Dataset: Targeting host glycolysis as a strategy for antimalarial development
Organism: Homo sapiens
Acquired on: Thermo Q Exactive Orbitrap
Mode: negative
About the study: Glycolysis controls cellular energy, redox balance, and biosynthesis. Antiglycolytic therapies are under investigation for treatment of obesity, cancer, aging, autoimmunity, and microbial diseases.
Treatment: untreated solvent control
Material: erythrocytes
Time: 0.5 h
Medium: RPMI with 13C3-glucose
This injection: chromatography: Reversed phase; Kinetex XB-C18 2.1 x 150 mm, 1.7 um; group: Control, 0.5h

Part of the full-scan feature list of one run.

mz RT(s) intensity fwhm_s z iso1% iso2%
146.982 70 6.9e5 3 - - -
112.895 70 6.5e5 3 - - -
203.020 70 5.6e5 3 - - -
120.926 70 5.3e5 3 - - -
157.011 70 3.9e5 2 - - -
218.994 70 2.3e5 3 - - -
184.959 70 1.8e5 2 - - -
264.838 70 1.7e5 2 - - -
276.863 70 1.5e5 3 - - -
190.904 70 1.1e5 6 - - -
131.000 70 7.9e4 3 - - -
218.042 70 1.2e7 5 1 3 33
89.023 70 1.1e7 6 1 5 1
215.032 70 1.0e7 6 1 7 33
116.971 70 5.6e6 3 1 2 31
145.061 70 3.1e6 7 1 6 -
132.945 70 2.6e6 10 - - -
228.071 70 1.4e6 4 - - -
134.942 70 7.8e5 10 - - -
216.027 70 5.9e5 3 - - -
272.098 70 5.5e5 3 - - -
171.026 70 5.2e5 4 - - -
128.958 70 4.7e5 8 - - -
213.016 70 4.6e5 3 - - -
269.088 70 4.6e5 3 - - -
124.006 70 4.5e5 5 - - -
65.997 70 3.0e5 5 - - -
368.983 70 2.6e5 6 - - -
384.957 70 2.5e5 5 - - -
213.049 70 2.2e5 7 - - -
298.911 70 2.1e5 7 - - -
380.914 70 2.1e5 7 - - -
107.024 70 2.0e5 4 - - -
370.979 70 1.9e5 5 - - -
288.882 70 1.9e5 3 - - -
386.859 70 1.9e5 7 - - -
386.954 70 1.8e5 5 - - -
282.937 70 1.8e5 2 - - -
304.856 70 1.7e5 5 - - -
290.879 70 1.5e5 6 - - -
272.908 70 1.5e5 3 - - -
175.024 70 1.3e5 3 - - -
314.885 70 1.3e5 2 - - -
364.940 70 1.3e5 7 - - -
194.988 70 1.3e5 6 - - -
152.045 70 1.1e5 10 - - -
134.035 70 1.0e5 9 - - -
310.075 70 9.2e4 5 - - -
353.009 70 9.0e4 4 - - -
354.911 70 8.7e4 8 - - -
292.966 70 8.0e4 9 - - -
210.962 70 7.8e4 5 - - -
174.087 70 7.5e4 6 - - -
136.940 70 7.4e4 8 - - -
237.091 71 1.2e8 3 1 9 4
182.065 71 1.2e7 3 1 3 1
179.055 71 1.1e7 3 1 6 -
319.094 71 7.2e6 3 1 10 4
335.068 71 7.0e6 3 1 11 9
61.987 71 5.8e6 3 - - -
311.024 71 3.4e6 5 1 8 39
71.012 71 2.5e6 5 1 10 5
306.076 71 2.4e6 3 1 9 -
295.050 71 2.4e6 5 1 10 37
87.007 71 2.3e6 3 - - -
92.033 71 2.3e6 3 - - -
235.075 71 2.2e6 3 - - -
321.053 71 2.1e6 3 1 9 10
242.087 71 1.9e6 3 1 5 -
305.079 71 1.8e6 3 - - -
119.033 71 1.7e6 3 - - -
239.077 71 1.7e6 6 1 8 -
113.023 71 1.6e6 4 - - -
116.033 71 1.5e6 4 - - -
120.037 71 1.5e6 2 - - -
225.061 71 1.1e6 5 1 9 -
513.146 71 1.1e6 3 1 21 -
74.022 71 1.0e6 4 - - -
420.165 71 9.5e5 3 - - -
417.155 71 8.8e5 2 - - -
143.034 71 8.8e5 5 - - -
122.974 71 8.1e5 3 - - -
497.172 71 7.6e5 2 - - -
238.089 71 7.1e5 3 - - -
401.097 71 5.8e5 3 - - -
122.044 71 4.5e5 3 - - -
362.130 71 4.0e5 3 - - -
393.027 71 4.0e5 3 - - -
90.017 71 3.9e5 3 - - -
403.056 71 3.8e5 3 - - -
127.050 71 3.7e5 12 - - -
344.032 71 3.7e5 3 - - -
227.064 71 3.6e5 7 - - -
340.064 71 3.5e5 3 - - -
328.058 71 3.4e5 3 - - -
475.190 71 3.3e5 3 - - -
118.049 71 3.2e5 5 - - -
130.050 71 2.8e5 6 - - -
74.023 71 2.7e5 14 - - -
491.004 71 2.7e5 4 - - -
501.033 71 2.7e5 3 - - -
324.090 71 2.7e5 3 - - -
85.028 71 2.5e5 6 - - -
149.044 71 2.5e5 3 - - -
475.030 71 2.4e5 3 - - -
129.018 71 2.4e5 3 - - -
365.139 71 2.3e5 3 - - -
181.070 71 2.3e5 5 - - -
409.001 71 2.3e5 3 - - -
506.977 71 2.1e5 2 - - -
485.059 71 2.1e5 2 - - -
151.051 71 2.0e5 3 - - -
128.003 71 2.0e5 14 - - -
115.030 71 1.9e5 5 - - -
493.001 71 1.8e5 3 - - -
387.082 71 1.8e5 3 - - -
395.024 71 1.7e5 3 - - -
419.030 71 1.7e5 3 - - -
159.029 71 1.7e5 4 - - -
410.998 71 1.7e5 3 - - -
162.039 71 1.7e5 2 - - -
476.988 71 1.6e5 2 - - -
359.119 71 1.5e5 4 - - -
328.135 71 1.5e5 3 - - -
588.981 71 1.5e5 4 - - -
187.001 71 1.5e5 3 - - -
483.101 71 1.4e5 2 - - -
99.007 71 1.4e5 4 - - -
508.975 71 1.3e5 3 - - -
571.105 71 1.3e5 3 - - -
325.125 71 1.2e5 3 - - -
243.039 71 1.2e5 12 - - -
136.050 71 1.2e5 14 - - -
583.036 71 1.2e5 4 - - -
143.990 71 1.2e5 4 - - -
280.043 71 1.2e5 5 - - -
315.018 71 1.2e5 4 - - -
277.033 71 1.1e5 4 - - -
156.026 71 1.1e5 7 - - -
186.037 71 1.0e5 7 - - -
125.023 71 1.0e5 6 - - -
143.977 71 1.0e5 13 - - -
144.028 71 9.7e4 3 - - -
477.027 71 9.6e4 5 - - -
170.042 71 9.4e4 5 - - -
188.020 71 9.4e4 6 - - -
95.012 71 8.8e4 4 - - -
307.065 71 8.2e4 5 - - -
152.054 71 8.2e4 3 - - -
326.049 71 7.9e4 6 - - -
164.054 71 1.8e6 11 - - -
161.044 71 1.6e6 11 1 7 -
114.055 71 1.5e6 3 - - -
101.023 71 1.4e6 13 - - -
88.039 71 1.4e6 3 - - -
417.071 71 1.1e6 3 1 14 -
102.026 71 9.4e5 10 - - -
515.048 71 5.7e5 3 - - -
433.045 71 5.4e5 3 - - -
104.033 71 4.7e5 16 - - -
499.075 71 4.4e5 3 - - -
131.034 71 4.1e5 5 - - -
224.978 71 3.4e5 13 - - -
212.064 71 3.4e5 2 - - -
79.955 71 3.1e5 4 - - -
337.054 71 2.8e5 3 - - -
134.044 71 2.6e5 5 - - -
531.022 71 2.2e5 3 - - -
60.016 71 2.1e5 13 - - -
597.052 71 2.0e5 3 - - -
613.025 71 1.9e5 3 - - -
96.959 71 1.6e5 3 - - -
141.010 71 1.3e5 5 - - -
573.007 71 1.3e5 4 - - -
203.994 71 1.0e5 3 - - -
518.909 71 7.2e4 12 - - -
232.920 71 6.2e4 9 - - -
373.024 71 6.2e4 10 - - -
557.033 71 5.2e4 4 - - -
63.961 72 4.8e6 2 - - -
80.980 72 5.0e5 2 - - -
259.049 72 3.2e5 2 - - -
256.059 72 2.7e5 3 - - -
220.082 72 1.9e5 3 - - -
256.966 72 8.4e4 13 - - -
322.995 72 6.2e4 12 - - -
100.039 72 5.7e4 14 - - -
130.086 73 1.7e7 3 1 7 -
116.070 73 3.7e6 3 - - -
212.090 73 2.0e6 3 1 10 -
180.066 73 1.9e6 2 - - -
198.074 73 1.2e6 3 - - -
138.055 73 1.2e6 3 - - -
148.042 73 1.1e6 2 - - -
188.045 73 8.8e5 3 - - -
228.064 73 8.3e5 3 - - -
313.161 73 5.7e5 2 - - -
310.151 73 5.5e5 2 - - -
204.019 73 5.3e5 3 - - -
214.048 73 4.9e5 3 - - -
